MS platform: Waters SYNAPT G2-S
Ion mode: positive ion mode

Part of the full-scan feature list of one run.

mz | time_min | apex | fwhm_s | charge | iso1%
261.917 | 14.30 | 3.8e2 | 44 | - | -
238.934 | 14.30 | 3.8e2 | 68 | - | -
284.903 | 14.30 | 2.9e2 | 47 | - | -
329.847 | 14.30 | 2.0e2 | 28 | - | -
166.933 | 14.44 | 6.6e2 | 64 | - | -
269.913 | 14.44 | 6.6e2 | 28 | - | -
251.908 | 14.44 | 3.2e2 | 24 | - | -
144.982 | 14.44 | 2.0e2 | 28 | - | -
274.949 | 14.44 | 1.9e2 | 23 | - | -
307.153 | 14.44 | 1.6e2 | 16 | - | -
417.873 | 14.44 | 1.4e2 | 20 | - | -
291.864 | 14.44 | 1.3e2 | 20 | - | -
227.883 | 14.55 | 6.1e2 | 51 | - | -
131.985 | 14.55 | 2.3e2 | 39 | - | -
246.083 | 14.55 | 1.9e2 | 36 | - | -
445.804 | 14.55 | 1.8e2 | 43 | - | -
263.903 | 14.68 | 2.2e2 | 44 | - | -
181.085 | 14.68 | 1.6e2 | 24 | - | -
